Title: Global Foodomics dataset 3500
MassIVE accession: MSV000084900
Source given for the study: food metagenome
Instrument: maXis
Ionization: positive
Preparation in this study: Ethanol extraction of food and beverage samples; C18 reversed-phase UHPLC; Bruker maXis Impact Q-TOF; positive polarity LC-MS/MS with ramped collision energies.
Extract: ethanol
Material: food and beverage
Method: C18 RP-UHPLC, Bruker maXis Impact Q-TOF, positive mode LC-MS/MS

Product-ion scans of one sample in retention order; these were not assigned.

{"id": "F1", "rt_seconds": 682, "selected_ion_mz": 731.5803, "mz_values": [731.580, 729.566, 728.519, 600.502, 599.503, 578.514, 577.519, 505.395, 495.437, 475.340, 449.326, 381.295, 355.286, 184.074, 184.046, 155.067, 121.099], "intensity_values": [100, 5, 3, 4, 17, 6, 10, 3, 2, 10, 8, 4, 9, 17, 2, 6, 3]}

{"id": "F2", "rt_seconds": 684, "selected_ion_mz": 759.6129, "mz_values": [759.611, 757.594, 757.474, 756.495, 625.519, 619.531, 603.540, 587.467, 531.410, 439.373, 321.244, 293.211, 155.070], "intensity_values": [100, 46, 5, 4, 5, 4, 4, 5, 5, 6, 11, 3, 5]}

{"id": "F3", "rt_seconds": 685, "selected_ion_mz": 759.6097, "mz_values": [759.611, 757.676, 757.595, 757.478, 625.517, 604.547, 603.530, 587.466, 532.419, 531.404, 509.417, 503.368, 475.341, 439.381, 381.298, 322.239, 321.238, 293.205], "intensity_values": [100, 3, 47, 3, 5, 4, 3, 4, 3, 6, 3, 5, 4, 6, 3, 3, 10, 3]}

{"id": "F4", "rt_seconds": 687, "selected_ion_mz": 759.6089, "mz_values": [759.610, 757.595, 625.512, 603.536, 503.369, 457.225, 439.375, 321.236], "intensity_values": [100, 44, 5, 4, 7, 4, 4, 10]}

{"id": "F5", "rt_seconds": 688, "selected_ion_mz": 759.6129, "mz_values": [759.611, 757.598, 757.002, 625.521, 615.501, 603.531, 531.408, 503.371, 439.374, 323.259, 321.242], "intensity_values": [100, 24, 4, 6, 4, 4, 5, 6, 5, 5, 14]}

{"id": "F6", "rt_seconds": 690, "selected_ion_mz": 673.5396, "mz_values": [673.544, 586.488, 585.475, 564.512, 563.500, 391.283, 383.313, 370.294, 369.301, 265.259], "intensity_values": [100, 8, 6, 6, 9, 9, 7, 6, 10, 6]}

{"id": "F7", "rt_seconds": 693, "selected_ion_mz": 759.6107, "mz_values": [759.612, 757.589, 757.491, 756.499, 625.513, 589.487, 531.403, 505.383, 503.375, 475.346, 467.420, 465.399, 461.359, 354.239, 321.241, 293.209, 184.075, 135.004, 107.964], "intensity_values": [100, 19, 3, 3, 3, 4, 5, 3, 4, 6, 3, 3, 4, 4, 9, 4, 5, 4, 3]}

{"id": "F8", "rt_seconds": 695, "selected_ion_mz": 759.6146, "mz_values": [759.611, 757.602, 757.498, 757.005, 705.576, 700.552, 699.556, 673.539, 647.520, 615.503, 587.471, 531.401, 475.338, 439.384, 322.245, 321.239, 293.210], "intensity_values": [100, 21, 3, 3, 4, 3, 3, 3, 3, 4, 4, 3, 5, 3, 4, 13, 4]}

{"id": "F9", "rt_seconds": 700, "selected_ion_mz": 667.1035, "mz_values": [667.107, 481.310], "intensity_values": [100, 7]}

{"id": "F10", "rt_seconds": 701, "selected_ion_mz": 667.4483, "mz_values": [667.790, 667.450, 667.346, 667.108, 666.771], "intensity_values": [71, 100, 5, 39, 47]}

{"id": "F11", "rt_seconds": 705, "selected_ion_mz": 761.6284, "mz_values": [761.624, 759.612, 758.603, 603.538, 589.478, 533.418, 506.399, 505.384, 503.377, 465.391, 440.380, 439.375, 323.257, 321.239, 120.965], "intensity_values": [100, 73, 3, 5, 4, 4, 3, 4, 4, 3, 3, 6, 3, 7, 3]}

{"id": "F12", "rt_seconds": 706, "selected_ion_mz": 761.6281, "mz_values": [761.628, 759.609, 700.566, 603.536, 534.420, 505.395, 475.336, 465.395, 461.364, 439.375, 323.256, 321.236, 293.206, 164.010, 155.143, 101.070], "intensity_values": [100, 54, 2, 3, 3, 2, 2, 3, 2, 5, 4, 5, 3, 3, 4, 4]}

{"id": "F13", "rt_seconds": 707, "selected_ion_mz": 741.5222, "mz_values": [741.519, 697.468, 674.545, 673.538, 604.546, 603.536, 599.504, 578.524, 577.519, 563.501, 550.494, 549.487, 493.423, 467.412, 466.393, 439.382, 409.329, 370.306, 369.301, 265.251, 164.009, 120.966], "intensity_values": [11, 9, 31, 100, 22, 48, 12, 6, 12, 6, 6, 9, 8, 8, 6, 16, 5, 5, 7, 10, 18, 6]}

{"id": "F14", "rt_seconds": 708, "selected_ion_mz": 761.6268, "mz_values": [761.626, 759.611, 758.591, 700.568, 699.558, 645.542, 603.524, 589.468, 534.432, 533.407, 505.386, 489.390, 475.339, 440.378, 439.375, 323.253, 321.241, 164.011, 102.075, 101.071], "intensity_values": [100, 54, 2, 3, 2, 2, 2, 3, 3, 3, 4, 2, 3, 3, 5, 4, 7, 3, 4, 48]}

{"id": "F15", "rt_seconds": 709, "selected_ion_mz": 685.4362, "mz_values": [685.437, 683.428], "intensity_values": [100, 1]}

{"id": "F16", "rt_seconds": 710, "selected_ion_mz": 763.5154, "mz_values": [763.515, 761.625, 760.616, 759.614, 723.480, 700.560, 699.547, 647.529, 626.503, 625.519, 617.524, 604.545, 603.539, 589.482, 506.390, 505.387, 493.427, 465.392, 461.359, 441.247, 439.381, 323.260, 322.242, 295.225, 164.007, 146.003, 120.965, 101.071], "intensity_values": [3, 100, 20, 7, 3, 2, 5, 2, 2, 6, 4, 2, 6, 3, 2, 4, 2, 3, 2, 2, 5, 4, 2, 3, 10, 2, 2, 41]}

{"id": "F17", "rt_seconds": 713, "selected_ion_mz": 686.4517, "mz_values": [686.448, 683.431, 671.448, 671.125, 670.784, 539.329], "intensity_values": [100, 6, 8, 9, 6, 6]}

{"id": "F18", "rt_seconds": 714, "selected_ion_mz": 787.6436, "mz_values": [787.643, 785.627, 785.514, 784.614, 726.571, 719.575, 674.546, 673.535, 644.529, 529.398, 505.387, 503.371, 487.373, 323.257, 320.230, 319.224, 237.149, 184.072], "intensity_values": [100, 97, 4, 3, 3, 6, 4, 11, 3, 4, 7, 4, 3, 5, 3, 8, 3, 3]}

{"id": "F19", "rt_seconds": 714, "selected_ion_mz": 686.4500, "mz_values": [686.450, 684.438, 683.433, 671.444, 671.138, 670.770, 533.340], "intensity_values": [100, 4, 6, 4, 4, 9, 3]}

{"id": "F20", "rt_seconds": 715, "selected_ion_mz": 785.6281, "mz_values": [785.628, 783.608, 726.577, 699.557, 643.529, 641.521, 614.485, 529.375, 505.393, 466.405, 465.408, 321.238, 319.220, 184.070], "intensity_values": [100, 8, 3, 4, 4, 4, 3, 4, 8, 4, 5, 9, 12, 14]}

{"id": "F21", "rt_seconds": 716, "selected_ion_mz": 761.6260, "mz_values": [761.627, 759.610, 758.595, 700.556, 645.544, 625.520, 618.511, 603.529, 589.487, 534.415, 533.406, 506.396, 505.387, 503.378, 477.350, 475.340, 465.392, 461.361, 455.375, 440.376, 439.381, 324.256, 323.258, 321.240, 293.209, 164.006, 120.968, 101.072], "intensity_values": [100, 18, 3, 2, 3, 3, 1, 3, 2, 1, 2, 1, 2, 2, 2, 1, 2, 3, 2, 3, 4, 2, 6, 3, 2, 3, 2, 2]}

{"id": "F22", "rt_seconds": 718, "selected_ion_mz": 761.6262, "mz_values": [761.627, 759.608, 758.606, 723.506, 700.555, 699.560, 645.545, 633.538, 625.515, 603.545, 589.490, 533.430, 505.379, 493.421, 475.341, 465.401, 461.353, 441.236, 439.375, 395.317, 339.301, 324.258, 323.257, 321.239, 184.071, 167.983, 164.008, 120.961], "intensity_values": [100, 24, 1, 3, 3, 3, 3, 1, 3, 2, 2, 2, 3, 1, 1, 2, 2, 1, 4, 1, 1, 1, 5, 2, 1, 1, 5, 1]}

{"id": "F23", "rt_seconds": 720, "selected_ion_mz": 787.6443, "mz_values": [787.641, 786.010, 785.625, 785.518, 784.611, 649.528, 613.476, 559.515, 506.391, 506.265, 505.385, 501.365, 441.240, 327.227, 323.262, 321.244, 319.220, 293.208], "intensity_values": [100, 3, 50, 5, 3, 2, 3, 3, 2, 3, 8, 2, 4, 2, 4, 4, 5, 3]}

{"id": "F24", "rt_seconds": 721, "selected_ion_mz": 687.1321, "mz_values": [687.133, 685.437], "intensity_values": [100, 37]}

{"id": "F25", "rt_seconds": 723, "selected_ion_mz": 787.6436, "mz_values": [787.642, 785.628, 785.517, 661.555, 649.524, 615.500, 505.383, 487.375, 465.394, 323.254, 321.239, 319.224], "intensity_values": [100, 50, 3, 3, 3, 2, 3, 2, 2, 2, 3, 4]}

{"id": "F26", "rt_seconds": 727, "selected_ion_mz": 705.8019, "mz_values": [705.800, 703.558, 690.813, 690.471, 690.113, 567.357, 533.328, 481.308, 452.283, 184.072], "intensity_values": [100, 10, 8, 8, 6, 5, 6, 5, 6, 49]}

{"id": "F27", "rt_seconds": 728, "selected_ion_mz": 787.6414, "mz_values": [787.639, 785.629, 785.517, 784.607, 662.543, 661.538, 613.476, 557.428, 531.400, 467.408, 321.236, 319.223], "intensity_values": [100, 89, 7, 4, 13, 23, 4, 4, 4, 7, 6, 16]}

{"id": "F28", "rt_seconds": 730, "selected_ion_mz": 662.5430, "mz_values": [662.542, 517.425, 489.395, 468.411, 467.410, 461.360, 440.376, 439.377, 433.332, 411.347, 405.300, 384.329, 383.318, 239.234, 155.143, 127.111], "intensity_values": [100, 5, 15, 6, 28, 10, 5, 14, 17, 11, 13, 5, 17, 5, 10, 10]}

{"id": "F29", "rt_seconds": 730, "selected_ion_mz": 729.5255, "mz_values": [727.475, 664.535, 663.548, 662.542, 661.538, 661.470, 523.481, 467.415, 461.364, 411.350, 383.328, 184.073, 146.981, 90.976], "intensity_values": [5, 4, 9, 50, 100, 6, 5, 5, 4, 5, 4, 15, 5, 5]}

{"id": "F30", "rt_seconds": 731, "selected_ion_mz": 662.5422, "mz_values": [662.542, 517.423, 495.444, 489.394, 468.414, 467.411, 463.381, 461.363, 440.382, 439.380, 433.329, 412.350, 411.350, 405.298, 384.325, 383.315, 355.282, 155.145, 109.102, 95.086], "intensity_values": [100, 5, 6, 11, 9, 18, 4, 5, 4, 19, 13, 7, 11, 14, 8, 20, 5, 6, 7, 5]}

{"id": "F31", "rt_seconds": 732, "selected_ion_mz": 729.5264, "mz_values": [727.469, 686.437, 685.433, 663.543, 662.540, 661.539, 661.455, 523.489, 467.403, 439.379, 411.346, 383.319, 184.073, 181.083], "intensity_values": [6, 5, 4, 11, 28, 100, 3, 3, 4, 4, 5, 3, 4, 4]}

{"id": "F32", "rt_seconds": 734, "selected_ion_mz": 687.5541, "mz_values": [687.558, 685.436, 495.444, 493.425, 439.383, 433.331, 405.297, 384.318, 383.319], "intensity_values": [100, 6, 4, 6, 4, 5, 10, 7, 17]}
